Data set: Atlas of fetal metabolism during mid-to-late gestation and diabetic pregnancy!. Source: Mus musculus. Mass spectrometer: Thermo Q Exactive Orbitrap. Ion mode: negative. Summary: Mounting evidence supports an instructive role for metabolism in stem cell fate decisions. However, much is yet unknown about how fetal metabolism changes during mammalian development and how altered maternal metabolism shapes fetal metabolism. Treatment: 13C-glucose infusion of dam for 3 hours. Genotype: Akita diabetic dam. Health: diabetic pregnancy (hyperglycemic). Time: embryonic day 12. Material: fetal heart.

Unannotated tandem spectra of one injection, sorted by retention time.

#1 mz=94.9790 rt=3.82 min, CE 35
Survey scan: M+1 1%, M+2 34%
Strong [above 40% of base peak]: 94.9789,76.9684. Weak [below 10%]: 62.9625.

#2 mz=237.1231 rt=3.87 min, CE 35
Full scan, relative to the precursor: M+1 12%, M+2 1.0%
Strong [above 40% of base peak]: 237.1233,166.0527. Medium [10-40%]: 193.1328. Weak [below 10%]: 193.0850,149.0959,80.9631,79.9556,51.0686.

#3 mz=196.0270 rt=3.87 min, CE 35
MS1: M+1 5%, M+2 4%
Strong [above 40% of base peak]: 196.0270. Medium [10-40%]: 152.0007,124.0057. Weak [below 10%]: 139.9796,109.0389,106.9792,88.0387,80.9729,80.9634,79.9555,62.9627,61.9866,51.9745.

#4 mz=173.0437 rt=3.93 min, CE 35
Strong [above 40% of base peak]: 154.9460. Medium [10-40%]: 173.0442,154.9578,129.0541,111.0435,87.0071,73.0279,71.0121. Weak [below 10%]: 155.0336,129.0905,116.9657,111.0799,85.0276,59.0122,57.0379.

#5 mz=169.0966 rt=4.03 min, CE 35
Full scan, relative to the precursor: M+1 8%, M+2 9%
Strong [above 40% of base peak]: 169.0966. Medium [10-40%]: 125.0953. Weak [below 10%]: 142.1217,140.0701,125.0590,125.0345,116.0441,81.9513,74.0842,71.0122,68.0124.

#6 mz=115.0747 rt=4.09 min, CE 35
Strong [above 40% of base peak]: 115.0747,71.0122. Medium [10-40%]: 74.0231,71.0486. Weak [below 10%]: 98.0232,97.0282,68.9941,59.0123.

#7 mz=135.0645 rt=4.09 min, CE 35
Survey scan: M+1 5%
Strong [above 40% of base peak]: 87.0435. Medium [10-40%]: 135.0644,85.0279. Weak [below 10%]: 109.9404,103.0384,92.0239,90.9697,88.0471,87.0654,87.0191,71.0123,69.0330,68.9964,55.0174.

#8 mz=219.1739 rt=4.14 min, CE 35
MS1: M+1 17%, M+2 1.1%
Strong [above 40% of base peak]: 219.1742. Weak [below 10%]: 157.0756,147.0840,146.0808,89.0421,88.0387.

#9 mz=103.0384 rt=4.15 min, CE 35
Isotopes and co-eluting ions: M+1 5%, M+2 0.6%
Strong [above 40% of base peak]: 59.0124. Medium [10-40%]: 103.0384,73.0279. Weak [below 10%]: 60.0076,57.0332.

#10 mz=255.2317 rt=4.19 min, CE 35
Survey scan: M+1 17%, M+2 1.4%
Strong [above 40% of base peak]: 255.2317. Weak [below 10%]: 166.0527,154.1172,91.1003.

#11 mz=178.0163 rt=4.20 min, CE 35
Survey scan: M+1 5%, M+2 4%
Strong [above 40% of base peak]: 178.0162. Medium [10-40%]: 150.0214,106.9791,80.9635,79.9556,70.0283. Weak [below 10%]: 148.9992,134.0343,133.9899,121.9902,114.0544,96.0436,94.9793,68.0125,60.9914.

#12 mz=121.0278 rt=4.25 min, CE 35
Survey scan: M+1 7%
Strong [above 40% of base peak]: 121.0278. Weak [below 10%]: 108.0202,93.0331,63.0328.

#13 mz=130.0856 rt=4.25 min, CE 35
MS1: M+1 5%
Strong [above 40% of base peak]: 130.0856. Weak [below 10%]: 88.0386,58.0282.

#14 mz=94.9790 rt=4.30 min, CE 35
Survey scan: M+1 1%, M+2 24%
Strong [above 40% of base peak]: 94.9790,76.9684. Medium [10-40%]: 79.9557. Weak [below 10%]: 77.9678.

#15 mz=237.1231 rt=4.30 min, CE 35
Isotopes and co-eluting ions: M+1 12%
Strong [above 40% of base peak]: 237.1232. Medium [10-40%]: 193.1332,166.0527. Weak [below 10%]: 228.7998,209.1472,163.0492,157.0116,152.0010,145.9025,136.0701,118.1078,94.9789,79.9557.

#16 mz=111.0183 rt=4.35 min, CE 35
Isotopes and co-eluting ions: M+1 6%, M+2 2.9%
Strong [above 40% of base peak]: 111.0184. Weak [below 10%]: 67.0286.

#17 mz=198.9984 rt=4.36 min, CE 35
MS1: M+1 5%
Strong [above 40% of base peak]: 128.9952. Medium [10-40%]: 146.9855,68.9942,58.9924. Weak [below 10%]: 181.1332,155.1062,130.9901,128.9580,124.0058.

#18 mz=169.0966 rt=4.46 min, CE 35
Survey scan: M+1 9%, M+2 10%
Strong [above 40% of base peak]: 169.0965. Medium [10-40%]: 125.0953. Weak [below 10%]: 154.0507,152.1924,130.0856,109.0267,94.9787,80.9273,76.0116,71.0121,61.9870.

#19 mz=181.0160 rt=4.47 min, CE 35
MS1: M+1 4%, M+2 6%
Strong [above 40% of base peak]: 80.9636. Medium [10-40%]: 181.0135,163.0385,78.9573. Weak [below 10%]: 151.0151,137.0342,135.0435,119.0484,94.0280,62.9625,61.9867.

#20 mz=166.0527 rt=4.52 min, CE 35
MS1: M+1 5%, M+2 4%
Strong [above 40% of base peak]: 166.0527. Medium [10-40%]: 79.9557. Weak [below 10%]: 80.9636,68.9942.

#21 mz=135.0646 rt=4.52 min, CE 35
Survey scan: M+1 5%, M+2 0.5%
Strong [above 40% of base peak]: 87.0435. Medium [10-40%]: 135.0646,109.9405,92.0238,85.0279. Weak [below 10%]: 103.0380,93.0272,90.9699,88.0469,87.0213,75.0069,71.0123,69.0330,63.9608,61.9867,55.0175.

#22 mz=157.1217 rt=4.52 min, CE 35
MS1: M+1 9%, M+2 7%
Strong [above 40% of base peak]: 157.1218,59.0123. Medium [10-40%]: 113.0591. Weak [below 10%]: 134.0216,113.0254,112.0216,90.9698,85.0642.

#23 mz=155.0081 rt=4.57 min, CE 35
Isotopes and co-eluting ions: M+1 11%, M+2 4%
Strong [above 40% of base peak]: 111.0184. Weak [below 10%]: 155.0088,112.0217,111.0500,110.9904,110.9832.

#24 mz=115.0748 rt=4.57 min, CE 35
Strong [above 40% of base peak]: 115.0748,74.0232,71.0122. Medium [10-40%]: 71.0485,68.9940. Weak [below 10%]: 72.0439,72.0154,59.9838,59.0123.

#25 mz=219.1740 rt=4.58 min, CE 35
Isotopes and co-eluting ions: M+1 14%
Strong [above 40% of base peak]: 219.1742. Weak [below 10%]: 201.0774,158.0912,157.0756,135.0296,128.0336,127.0495,103.0772,101.0705.

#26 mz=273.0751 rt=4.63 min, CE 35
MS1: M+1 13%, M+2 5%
Strong [above 40% of base peak]: 61.9868. Weak [below 10%]: 196.0634.

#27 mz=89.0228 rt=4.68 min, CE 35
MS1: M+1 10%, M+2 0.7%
Strong [above 40% of base peak]: 89.0228. Weak [below 10%]: 87.0073,71.0122.

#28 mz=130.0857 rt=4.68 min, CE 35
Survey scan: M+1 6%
Strong [above 40% of base peak]: 130.0856. Weak [below 10%]: 130.1284,130.1194,130.0481,130.0395.

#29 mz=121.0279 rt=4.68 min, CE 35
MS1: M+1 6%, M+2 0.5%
Strong [above 40% of base peak]: 121.0278. Weak [below 10%]: 108.0200,93.0327,50.0312.

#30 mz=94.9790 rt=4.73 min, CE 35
Strong [above 40% of base peak]: 94.9790,76.9684. Weak [below 10%]: 79.9557,67.0286.

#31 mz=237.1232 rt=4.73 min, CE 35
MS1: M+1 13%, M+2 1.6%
Strong [above 40% of base peak]: 237.1231,166.0527. Medium [10-40%]: 193.1332,152.0005. Weak [below 10%]: 142.0824,79.9557,61.9868,53.8932.

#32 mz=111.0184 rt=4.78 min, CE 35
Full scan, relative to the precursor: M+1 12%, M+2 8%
Strong [above 40% of base peak]: 111.0183. Weak [below 10%]: 67.0286,54.0068.

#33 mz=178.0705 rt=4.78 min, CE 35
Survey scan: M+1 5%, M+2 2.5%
Strong [above 40% of base peak]: 60.9916. Weak [below 10%]: 149.0543,116.0701,80.9635,61.9868,59.9837.

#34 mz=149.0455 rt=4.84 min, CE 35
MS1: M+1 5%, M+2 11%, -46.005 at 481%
Strong [above 40% of base peak]: 149.0443,63.9910,61.9867. Medium [10-40%]: 122.9738,120.1443,95.0648,86.0505,78.9572,76.0300,75.0072,52.9413.

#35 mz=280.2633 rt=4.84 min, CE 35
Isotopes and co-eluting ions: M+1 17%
Strong [above 40% of base peak]: 280.2631,61.9868,58.0283. Medium [10-40%]: 217.0814,199.0709,128.0342. Weak [below 10%]: 218.0855,155.0808,101.0706,85.9599.

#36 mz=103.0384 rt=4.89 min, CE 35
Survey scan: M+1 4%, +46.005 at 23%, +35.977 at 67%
Strong [above 40% of base peak]: 60.0075. Medium [10-40%]: 59.0123. Weak [below 10%]: 72.0076,58.0364.

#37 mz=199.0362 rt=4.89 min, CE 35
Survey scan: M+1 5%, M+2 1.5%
Strong [above 40% of base peak]: 199.0362,62.9626. Medium [10-40%]: 128.9952,80.9731,70.0283. Weak [below 10%]: 181.0604,155.1063,155.0807,155.0694,146.9859,138.0541,137.0704,112.0752,68.9942,58.9923.

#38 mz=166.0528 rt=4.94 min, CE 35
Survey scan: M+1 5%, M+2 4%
Strong [above 40% of base peak]: 166.0527. Medium [10-40%]: 79.9557. Weak [below 10%]: 80.9636,68.9942.

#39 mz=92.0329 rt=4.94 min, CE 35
Strong [above 40% of base peak]: 92.0328. Weak [below 10%]: 90.0172,87.8949,75.9886,74.0223.

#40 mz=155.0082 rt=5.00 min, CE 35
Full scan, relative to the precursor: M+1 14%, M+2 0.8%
Strong [above 40% of base peak]: 111.0184. Weak [below 10%]: 155.0088,137.9814,112.0216,111.0494,111.0430,110.9845,93.0330,84.0075.

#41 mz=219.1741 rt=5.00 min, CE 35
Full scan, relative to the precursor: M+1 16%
Strong [above 40% of base peak]: 219.1742. Weak [below 10%]: 219.2591,219.1301,219.0972.

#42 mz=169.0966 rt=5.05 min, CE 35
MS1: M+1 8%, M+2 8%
Strong [above 40% of base peak]: 169.0966. Weak [below 10%]: 162.1151,142.1224,126.0283,125.0955,81.9511,71.0122.

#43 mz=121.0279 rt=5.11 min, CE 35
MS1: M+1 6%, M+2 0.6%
Strong [above 40% of base peak]: 121.0278. Weak [below 10%]: 108.0198,101.0234,93.0330,71.0120.

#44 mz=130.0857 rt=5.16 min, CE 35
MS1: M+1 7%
Strong [above 40% of base peak]: 130.0856. Weak [below 10%]: 112.0387,87.0436,86.0594,69.0329,64.0685.

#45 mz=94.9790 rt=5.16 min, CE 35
Strong [above 40% of base peak]: 94.9790,76.9684. Weak [below 10%]: 77.9680.

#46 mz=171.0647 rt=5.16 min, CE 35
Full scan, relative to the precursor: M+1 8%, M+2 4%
Strong [above 40% of base peak]: 129.0905. Medium [10-40%]: 154.9459,78.9573. Weak [below 10%]: 127.1111,111.0802,87.0544,74.0117,71.0125,59.0122.

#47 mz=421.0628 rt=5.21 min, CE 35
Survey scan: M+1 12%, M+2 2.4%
Strong [above 40% of base peak]: 199.0362. Medium [10-40%]: 62.9626. Weak [below 10%]: 198.9615,166.0528,80.9729.

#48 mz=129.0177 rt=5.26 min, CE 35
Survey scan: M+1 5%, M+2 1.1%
Strong [above 40% of base peak]: 67.0174,57.0331. Medium [10-40%]: 129.0174,85.0279,68.9942,58.9924. Weak [below 10%]: 122.8706,112.9640,99.0072,83.0124,73.0926,71.0125,68.0211,55.0174.

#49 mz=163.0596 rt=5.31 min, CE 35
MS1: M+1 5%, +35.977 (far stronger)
Strong [above 40% of base peak]: 163.0597,101.0228. Medium [10-40%]: 113.0228,85.0281,83.0124,71.0123. Weak [below 10%]: 143.0343,131.0336,115.0393,104.0984,103.0383,102.0265,97.0281,96.9646,96.8652,92.0209,89.0225,73.0282,59.0125,57.0333.

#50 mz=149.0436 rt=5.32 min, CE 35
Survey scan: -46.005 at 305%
Strong [above 40% of base peak]: 149.0442,101.0225,89.0226. Medium [10-40%]: 122.9735,71.0123.

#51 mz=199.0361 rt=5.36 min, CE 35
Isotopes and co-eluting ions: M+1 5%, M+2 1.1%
Strong [above 40% of base peak]: 199.0363,62.9626. Medium [10-40%]: 80.9731. Weak [below 10%]: 128.9952,78.9575.
